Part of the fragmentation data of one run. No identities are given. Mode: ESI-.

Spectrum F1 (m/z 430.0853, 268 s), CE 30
MAJOR, > 30 % | 130.092	217.000	272.107	288.070

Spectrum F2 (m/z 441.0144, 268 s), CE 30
MAJOR, > 30 % | 217.001	414.225
MODERATE, 10–30 % | 370.203

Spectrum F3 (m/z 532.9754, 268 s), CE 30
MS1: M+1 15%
MAJOR, > 30 % | 217.002	374.993	412.190

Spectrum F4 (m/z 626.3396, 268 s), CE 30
MAJOR, > 30 % | 626.347
MODERATE, 10–30 % | 582.298

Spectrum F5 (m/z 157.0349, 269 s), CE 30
MAJOR, > 30 % | 59.014
MINOR, ≤ 10 % | 42.001

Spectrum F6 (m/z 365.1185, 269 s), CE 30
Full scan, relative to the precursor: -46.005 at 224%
MAJOR, > 30 % | 59.014	82.033	111.025	126.020	144.030	201.020
MODERATE, 10–30 % | 221.000

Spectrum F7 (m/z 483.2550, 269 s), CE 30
MAJOR, > 30 % | 152.079	325.177	439.224	456.231	483.249
MODERATE, 10–30 % | 211.113	270.113	318.978	421.233	456.256
MINOR, ≤ 10 % | 210.086	439.214

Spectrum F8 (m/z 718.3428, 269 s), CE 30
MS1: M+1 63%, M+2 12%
MAJOR, > 30 % | 718.339
MODERATE, 10–30 % | 556.968	656.276	700.337
MINOR, ≤ 10 % | 700.301

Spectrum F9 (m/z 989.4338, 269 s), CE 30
MAJOR, > 30 % | 989.445
MINOR, ≤ 10 % | 898.418

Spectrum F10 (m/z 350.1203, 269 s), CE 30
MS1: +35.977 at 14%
MAJOR, > 30 % | 237.102
MODERATE, 10–30 % | 237.089

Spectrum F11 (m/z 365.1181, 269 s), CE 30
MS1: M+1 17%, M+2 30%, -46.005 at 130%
MAJOR, > 30 % | 59.014	157.041

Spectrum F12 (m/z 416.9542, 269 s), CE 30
MAJOR, > 30 % | 198.985	356.982
MODERATE, 10–30 % | 316.946	398.985
MINOR, ≤ 10 % | 59.009	314.968	338.963

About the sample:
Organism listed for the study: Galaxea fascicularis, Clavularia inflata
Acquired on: ABI Sciex 6600 TripleTOF
Preparation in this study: Frozen holobiont ground, extracted with methanol/acetonitrile/water (2:2:1), dried, reconstituted in acetonitrile/water; HILIC (BEH Amide) LC-MS/MS on TripleTOF 6600, IDA, positive and negative modes.
Sample: material: whole coral holobiont; method: HILIC, negative mode; treatment: control (27 °C); time: 72 h; chromatography: HILIC; ACQUITY UPLC BEH Amide (100 x 2.1mm,1.7um)
Title: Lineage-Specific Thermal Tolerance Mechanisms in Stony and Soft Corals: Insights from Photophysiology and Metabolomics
